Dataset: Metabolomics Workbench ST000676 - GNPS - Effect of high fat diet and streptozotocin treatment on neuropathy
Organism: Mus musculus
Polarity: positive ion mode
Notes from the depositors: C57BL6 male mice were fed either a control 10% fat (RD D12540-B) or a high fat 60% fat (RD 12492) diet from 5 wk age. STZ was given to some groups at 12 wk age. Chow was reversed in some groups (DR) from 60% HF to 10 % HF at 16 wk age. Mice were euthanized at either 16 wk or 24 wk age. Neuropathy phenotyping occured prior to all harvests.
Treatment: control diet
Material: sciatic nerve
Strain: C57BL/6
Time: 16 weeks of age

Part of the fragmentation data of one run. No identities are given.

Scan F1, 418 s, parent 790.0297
strong (>30%): 605.5491 184.0731 772.6339 610.5798
medium (5-30%): 185.0756 186.0769 592.5637 786.6024 787.0933 604.5260

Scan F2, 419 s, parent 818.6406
strong (>30%): 633.5822 760.5876 677.5533
medium (5-30%): 184.0735
weak (<5%): 352.2859

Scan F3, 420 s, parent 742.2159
strong (>30%): 724.6068 627.5388 562.5674 627.5137 601.5016 724.5840 341.2906 724.5575 604.5690 603.5353

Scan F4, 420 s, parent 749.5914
strong (>30%): 749.5900
medium (5-30%): 552.5078 184.0726 313.2734 314.2758
weak (<5%): 570.5162 551.5013 608.5549 185.0751 606.5433

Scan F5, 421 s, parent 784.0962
strong (>30%): 184.0715
medium (5-30%): 600.5072 765.6339 766.6180 724.4872 578.5356
weak (<5%): 185.0770 782.5667 146.9849 586.5525

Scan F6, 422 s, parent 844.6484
strong (>30%): 659.5968
medium (5-30%): 786.5997
weak (<5%): 184.0725 352.2830

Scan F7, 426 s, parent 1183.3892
strong (>30%): 1183.3845 1120.3602
medium (5-30%): 1177.7074 1173.2657 1120.6942 1087.3376 1050.1918 937.1106 1123.7246 289.1504

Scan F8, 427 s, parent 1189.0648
strong (>30%): 1183.3776
medium (5-30%): 1120.3577 1183.7207 1189.0599 1177.7128 1120.6945 1087.3392 1050.1941
weak (<5%): 993.6470 1173.2753

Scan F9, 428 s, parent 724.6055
strong (>30%): 724.6128
medium (5-30%): 681.4875 264.2699 561.5154 544.5424
weak (<5%): 164.0092 361.2722 583.5034 562.5577 278.2837

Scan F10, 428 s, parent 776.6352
strong (>30%): 385.2744 184.0733 392.2932 579.5264 635.5400
medium (5-30%): 387.2901 597.5359 578.5232 340.2937 185.0759

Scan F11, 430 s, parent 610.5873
strong (>30%): 610.5868 592.5667
medium (5-30%): 264.2676 59.0623 574.5518
weak (<5%): 562.5518 252.2688 534.5278 282.2814 575.4904

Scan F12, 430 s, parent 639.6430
strong (>30%): 639.6413
medium (5-30%): 88.1124 622.3144 552.5393 534.5137 510.1698 622.3896
weak (<5%): 264.2712 566.3278 566.3581

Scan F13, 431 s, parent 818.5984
strong (>30%): 818.6042 633.5816
medium (5-30%): 760.5848 184.0721

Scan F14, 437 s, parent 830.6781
strong (>30%): 830.6893 772.6202
medium (5-30%): 729.5594 668.6580 650.6409 184.0727 632.6271
weak (<5%): 728.5433 645.5709 770.4849

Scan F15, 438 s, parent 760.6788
strong (>30%): 184.0732
medium (5-30%): 185.0759 742.6295 758.2103
weak (<5%): 124.9998 86.0979

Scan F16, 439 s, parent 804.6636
strong (>30%): 746.6010
medium (5-30%): 417.3379 663.5690 184.0725 415.3206 388.2601
weak (<5%): 619.5745 390.2739 786.5947 389.3049

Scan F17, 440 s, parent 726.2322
strong (>30%): 339.2936 388.2592 585.5184
medium (5-30%): 339.2773 337.2711 292.2961 335.2542 587.5641 390.2760

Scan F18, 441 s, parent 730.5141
strong (>30%): 340.2933 339.2899 589.5475 341.2960 391.2805 390.2765 392.2834
medium (5-30%): 588.5444 712.5526 463.3015

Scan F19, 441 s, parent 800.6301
strong (>30%): 800.6298 782.6401
medium (5-30%): 620.5895 602.5823 603.5317 184.0726 341.3046 337.2755
weak (<5%): 619.5850 263.2561

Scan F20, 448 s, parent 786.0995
strong (>30%): 184.0732 768.6359
medium (5-30%): 606.5792 767.6492 588.5746
weak (<5%): 605.6059 124.9999 264.2688 623.6100 185.0778

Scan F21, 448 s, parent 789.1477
strong (>30%): 184.0737
medium (5-30%): 125.0007 185.0762
weak (<5%): 786.1025 86.0980 524.3717 787.1010 166.0634

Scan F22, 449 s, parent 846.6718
strong (>30%): 661.6135 788.6192
medium (5-30%): 184.0737

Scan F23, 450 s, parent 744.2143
strong (>30%): 603.5300 184.0709
medium (5-30%): 603.5620 339.2899 340.2905 605.5386 603.4897
weak (<5%): 353.2953

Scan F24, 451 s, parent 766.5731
strong (>30%): 766.5801
medium (5-30%): 389.3054 625.5582 378.2729
weak (<5%): 263.2563 262.2537 361.2747 586.5862 406.3017 512.3127

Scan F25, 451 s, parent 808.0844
strong (>30%): 790.6548 628.6015
medium (5-30%): 264.2680 610.5916 646.6118
weak (<5%): 262.2524 598.5853 612.6115 282.2801

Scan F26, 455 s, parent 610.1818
strong (>30%): 610.1884 575.5020 339.2895 355.0711
medium (5-30%): 311.2587 313.2731 337.2742 281.0547 221.0817 266.9989

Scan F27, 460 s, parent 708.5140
strong (>30%): 708.5085 663.4565
medium (5-30%): 607.3878 551.3270 495.2666
weak (<5%): 439.2081 184.0704 663.5159 661.3436 551.3840

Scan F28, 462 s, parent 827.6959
strong (>30%): 809.6707 827.6836 647.6138
medium (5-30%): 629.6060 810.6774 648.6289 665.6271 264.2681 646.6073 630.6188

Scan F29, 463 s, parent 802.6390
strong (>30%): 802.6456 784.6570
medium (5-30%): 622.6040 604.5942 605.5494 184.0730 621.6004 640.6207 603.5859 264.2686

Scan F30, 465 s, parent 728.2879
strong (>30%): 339.2878 390.2778 587.5341
medium (5-30%): 710.5464 390.2952 462.3022 462.3140 292.3011
weak (<5%): 569.5342 392.2990

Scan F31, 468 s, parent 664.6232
strong (>30%): 646.6053
medium (5-30%): 664.6229 264.2676 628.6018 608.3914 496.2719 616.6021 552.3293 495.2741 252.2666

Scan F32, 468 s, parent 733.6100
strong (>30%): 340.2929 341.2950 592.5668 394.2987 339.2896 393.2964 342.2999
medium (5-30%): 395.3022 392.2938 590.5615

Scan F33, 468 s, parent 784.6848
strong (>30%): 766.6559 604.6007
medium (5-30%): 264.2683 622.6117 586.5911
weak (<5%): 643.5909 603.5935 282.2808 252.2680 265.2693

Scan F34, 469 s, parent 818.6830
strong (>30%): 818.6919 783.6575
medium (5-30%): 801.6591 731.5733 633.5776 621.6010 603.5935 184.0746
weak (<5%): 186.0775 760.5737

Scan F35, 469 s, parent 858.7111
strong (>30%): 858.7010 673.6108
medium (5-30%): 628.5885 673.6526 841.7405 800.6646 646.5959
weak (<5%): 184.0718

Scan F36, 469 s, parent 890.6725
strong (>30%): 890.6624
medium (5-30%): 184.0729
weak (<5%): 772.6387

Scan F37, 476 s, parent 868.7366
strong (>30%): 868.7347
medium (5-30%): 792.6734 630.6171 810.6835
weak (<5%): 612.6104 59.0631 264.2683 648.6303 184.0730 865.9426

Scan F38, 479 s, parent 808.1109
strong (>30%): 808.0989 666.5992 790.6606 749.6046 416.3188 390.2832 646.6364 667.5835 628.5955 419.3572

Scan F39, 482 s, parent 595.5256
strong (>30%): 577.5767 577.5208
medium (5-30%): 264.2683 265.2658 313.2757 265.2821 547.5805 282.2791 264.2823 339.2882

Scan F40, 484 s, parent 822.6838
strong (>30%): 642.6217 779.5559 815.6884 681.5874 763.6457
medium (5-30%): 660.6337 630.6080 617.6130 681.5614 659.5977

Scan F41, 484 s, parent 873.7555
strong (>30%): 815.7004 688.6334
medium (5-30%): 184.0728
weak (<5%): 687.6230 816.6561 676.6542

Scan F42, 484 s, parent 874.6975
strong (>30%): 816.6502 689.6433
medium (5-30%): 184.0732

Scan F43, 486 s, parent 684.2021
strong (>30%): 684.2051
medium (5-30%): 429.0914 341.0193 355.0694
weak (<5%): 221.0819 281.0488 267.0018 400.9858 207.0346 295.1010

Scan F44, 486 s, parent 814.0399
strong (>30%): 651.6472 633.6373 184.0728
medium (5-30%): 650.6440 632.6326 795.6783
weak (<5%): 284.2953 615.6245 285.2973 811.0952

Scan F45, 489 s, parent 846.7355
strong (>30%): 661.6115 788.6129
medium (5-30%): 829.6946 811.6883 184.0746 649.6325 667.6379

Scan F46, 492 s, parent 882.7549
strong (>30%): 882.7484
medium (5-30%): 806.6926
weak (<5%): 644.6342 662.6667 824.6423 626.6320 59.0619 824.6977 822.6211 766.5291

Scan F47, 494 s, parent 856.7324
strong (>30%): 856.7201 838.7053
medium (5-30%): 676.6517 659.5991 658.6393 780.6705
weak (<5%): 677.6115 675.6519 395.3521 339.2900

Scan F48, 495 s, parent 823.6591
strong (>30%): 823.6705
medium (5-30%): 764.5906 640.6005
weak (<5%): 764.6313 806.6235 806.6536 764.6690

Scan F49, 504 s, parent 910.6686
strong (>30%): 910.6686 492.3728
medium (5-30%): 850.6440
weak (<5%): 432.3506 552.3884 852.6779 612.4234 504.3888 504.3632 632.6343

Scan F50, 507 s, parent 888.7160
strong (>30%): 830.6611 888.7064
medium (5-30%): 703.6570 184.0734
weak (<5%): 689.6516

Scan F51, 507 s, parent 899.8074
strong (>30%): 841.7189
medium (5-30%): 794.6850 812.7028 184.0726 839.6666 839.7031 714.6517 632.6459 632.6171
weak (<5%): 614.6218

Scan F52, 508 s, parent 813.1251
strong (>30%): 794.6865 632.6318
medium (5-30%): 264.2683 614.6234 795.6891 650.6422
weak (<5%): 282.2782 184.0725 633.6434 252.2683

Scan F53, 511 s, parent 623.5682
strong (>30%): 605.6049
medium (5-30%): 264.2691 265.2706 339.2885 340.2949 587.5963
weak (<5%): 341.3082 283.2826 282.2757 604.5915

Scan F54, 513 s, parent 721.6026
strong (>30%): 721.6040 606.5562
medium (5-30%): 59.0626 580.5527 663.4642 184.0782 605.5582
weak (<5%): 341.2949 606.5880 704.5345

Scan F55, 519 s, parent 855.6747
strong (>30%): 855.6727 844.6781
medium (5-30%): 714.6453 184.0728 807.5867
weak (<5%): 683.5900 845.6800 713.6330 796.6126 839.7063

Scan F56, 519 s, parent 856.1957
strong (>30%): 844.6741 845.6838 838.7171
medium (5-30%): 676.6592 184.0732 658.6517 807.5861 808.5900 714.6478
weak (<5%): 694.6633

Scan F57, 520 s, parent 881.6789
strong (>30%): 881.6907
medium (5-30%): 870.6909 184.0727
weak (<5%): 867.6631 866.6588 844.6830 845.6815 868.6661 712.6257 846.6795

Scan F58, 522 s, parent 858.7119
strong (>30%): 858.7037 840.7178
medium (5-30%): 661.6083 678.6666 425.3991 660.6562 311.2570 679.6220
weak (<5%): 677.6622 659.6500

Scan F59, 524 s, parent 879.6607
strong (>30%): 866.6591
medium (5-30%): 820.5937 871.7006 683.5956 833.6130 821.6779 709.5943 807.5811 738.6534
weak (<5%): 870.6844

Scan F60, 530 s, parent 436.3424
strong (>30%): 436.3449 149.0210 391.2921
medium (5-30%): 391.2799 377.1254 279.1560
weak (<5%): 113.1336 113.0650 167.0267 354.3782

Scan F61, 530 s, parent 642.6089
strong (>30%): 607.5664 642.6109 341.3058
medium (5-30%): 369.3322 313.2721
weak (<5%): 313.3040 264.2754 625.5829 264.2624 341.2752

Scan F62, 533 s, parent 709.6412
strong (>30%): 576.5060 410.3312 409.3296 438.3641 604.5378
medium (5-30%): 437.3614 436.3508 575.5091 412.3513 435.3429

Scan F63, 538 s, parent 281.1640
strong (>30%): 151.0284 150.0258 149.0232
medium (5-30%): 281.1658 207.0904 205.0830 206.0869 122.0315
weak (<5%): 123.0332 121.0292

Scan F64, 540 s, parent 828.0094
strong (>30%): 809.6829 184.0726 810.6802
medium (5-30%): 792.6752 571.4676 264.2718 549.4865 647.6435 629.6288 617.6006

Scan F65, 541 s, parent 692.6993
strong (>30%): 692.7004 577.5184
medium (5-30%): 414.2691 59.0626 301.1423 413.2680
weak (<5%): 675.4779 302.1473 675.4202 674.6841

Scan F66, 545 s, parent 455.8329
strong (>30%): 321.2116 455.8288
medium (5-30%): 407.3223 162.9460
weak (<5%): 339.2253 86.0945 125.0017 136.9920 163.0214

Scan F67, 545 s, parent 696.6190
strong (>30%): 696.6172 423.3476 577.5190
medium (5-30%): 397.3359 678.6700 591.5410 577.5426 395.3212
weak (<5%): 581.5253 523.4714

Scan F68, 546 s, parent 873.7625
strong (>30%): 184.0727 185.0752
medium (5-30%): 870.9327 124.9995 609.4702

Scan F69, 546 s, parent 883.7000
strong (>30%): 872.7125
medium (5-30%): 883.6996 835.6200 184.0727 711.6288 873.7166
weak (<5%): 689.6458

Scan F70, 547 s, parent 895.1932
strong (>30%): 835.6204 711.6276 895.1913
medium (5-30%): 836.6232 689.6440 712.6273 146.9809

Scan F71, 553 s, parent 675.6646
strong (>30%): 640.6281
medium (5-30%): 360.3525 675.6655
weak (<5%): 658.6403

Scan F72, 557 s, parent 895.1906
strong (>30%): 835.6193 711.6269
medium (5-30%): 689.6445 836.6238 895.1933 712.6292 146.9810
weak (<5%): 690.6508

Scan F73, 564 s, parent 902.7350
strong (>30%): 844.6818 902.7269
medium (5-30%): 717.6755 894.6860 603.5348 184.0732 895.6888
weak (<5%): 896.7034 895.7195 836.6169

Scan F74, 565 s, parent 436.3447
strong (>30%): 436.3441 391.2856 149.0234
medium (5-30%): 167.0315 377.1315 261.1477 279.1562
weak (<5%): 261.0419 71.0875 419.3381

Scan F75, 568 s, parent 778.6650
strong (>30%): 778.6624 743.6219
medium (5-30%): 473.3313 761.6283 221.0450 507.4359
weak (<5%): 491.3361 761.6647 725.6193 605.5417

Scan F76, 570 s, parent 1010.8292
strong (>30%): 992.8470 1010.8406
medium (5-30%): 592.5678 574.5539
weak (<5%): 264.2685 549.4856 313.2732 602.5831 894.7015 620.5960

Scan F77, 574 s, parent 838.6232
strong (>30%): 779.6075 565.4847 655.6135 551.5047
medium (5-30%): 779.5573 761.5225 791.5395 633.5828 773.5309 778.6140

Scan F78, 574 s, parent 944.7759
strong (>30%): 886.7251 944.7714
medium (5-30%): 184.0725
weak (<5%): 909.7944 883.9427

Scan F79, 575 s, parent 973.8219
strong (>30%): 886.7236 872.7108 973.8216
medium (5-30%): 914.6741 184.0712
weak (<5%): 873.7191 790.6854 790.6501 970.6826 848.5438

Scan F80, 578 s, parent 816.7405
strong (>30%): 545.4570 573.4883 519.4413
medium (5-30%): 184.0727 799.6796 599.5029 575.5043 521.4572 517.4251 571.4727

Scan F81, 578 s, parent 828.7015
strong (>30%): 828.7054
medium (5-30%): 810.6851 573.4927 648.6310 687.6291 630.6151 531.4470
weak (<5%): 557.4616 811.6733 533.4619

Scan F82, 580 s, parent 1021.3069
strong (>30%): 1002.8675 1021.3059
medium (5-30%): 1003.8749 576.5730 264.2678
weak (<5%): 558.5625 602.5809 427.3020 630.6212 594.5822

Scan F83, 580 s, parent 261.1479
strong (>30%): 201.0606 99.9788 158.9979 160.0345 98.9810 98.9724
medium (5-30%): 159.0255 141.0502 140.9966 140.0000

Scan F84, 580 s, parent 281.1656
strong (>30%): 151.0275 150.0255 149.0218
medium (5-30%): 281.1643 207.0896 206.0894 205.0880
weak (<5%): 123.0326 121.0293 93.0337

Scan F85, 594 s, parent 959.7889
strong (>30%): 959.7883 872.7139 901.7436
medium (5-30%): 899.6693 900.7467 184.0745
weak (<5%): 59.0628 858.6932 547.4828 844.6912

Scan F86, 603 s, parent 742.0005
strong (>30%): 742.0093
medium (5-30%): 577.8519 659.9293
weak (<5%): 577.8188 706.6761 627.5153 627.5424

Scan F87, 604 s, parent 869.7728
strong (>30%): 524.4749 523.4710 596.4784 852.7202 624.5006
medium (5-30%): 595.4769 623.5120 575.5061 853.7269 311.2344

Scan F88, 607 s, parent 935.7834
strong (>30%): 935.7868
medium (5-30%): 875.6628 853.7206 918.7754
weak (<5%): 877.7054 891.7132 601.5125 875.7277 877.7327 876.6871

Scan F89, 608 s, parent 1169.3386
strong (>30%): 1169.3346
weak (<5%): 59.0617

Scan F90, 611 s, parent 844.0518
strong (>30%): 184.0738
medium (5-30%): 659.5729
weak (<5%): 589.5282 547.4698 545.4506 842.0634 808.6693 689.6220 573.4962 185.0796

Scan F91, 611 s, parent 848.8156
strong (>30%): 577.5096 575.4968 576.5066 574.4921 550.4915 551.4949 549.4823 548.4766 831.7363 603.5280

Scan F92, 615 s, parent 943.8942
strong (>30%): 88.1132
medium (5-30%): 89.1159 877.7226
weak (<5%): 940.8372 89.0724

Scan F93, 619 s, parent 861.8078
strong (>30%): 564.5075 576.5080 562.4924 588.5080 590.5229 602.5240 563.5046 561.4887 575.5046 844.7492

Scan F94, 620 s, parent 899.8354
strong (>30%): 600.5095 882.7661 602.5244 599.5061 601.5211 604.5403 626.5250
medium (5-30%): 576.5081 578.5245 603.5370

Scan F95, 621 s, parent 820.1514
strong (>30%): 549.4908 547.4708 575.4884
medium (5-30%): 184.0803 523.4614 523.4732 520.4379 521.4651 577.5114 547.4982

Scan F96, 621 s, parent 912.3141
strong (>30%): 912.3137
medium (5-30%): 607.8527 608.8641 615.5354 609.8621 895.7717 611.8827 612.8948 599.5059 601.5168

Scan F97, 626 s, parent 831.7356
strong (>30%): 831.7383 575.5017 690.6536
medium (5-30%): 551.5056 577.5188 184.0725 549.5000 603.5397 813.7525
weak (<5%): 263.2472

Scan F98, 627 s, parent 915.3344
strong (>30%): 915.3341 611.8794 610.8726 612.8852
medium (5-30%): 613.8917 609.8669
weak (<5%): 614.8963 912.4149

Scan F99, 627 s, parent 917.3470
strong (>30%): 612.8854 917.3466 613.8919
medium (5-30%): 611.8802 614.8971
weak (<5%): 914.4194 610.9313 615.8986 610.8713

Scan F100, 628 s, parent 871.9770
strong (>30%): 184.0724
medium (5-30%): 600.5038 686.6169 575.5049 185.0762 687.6374 599.5068 854.7073 601.5280 574.4857
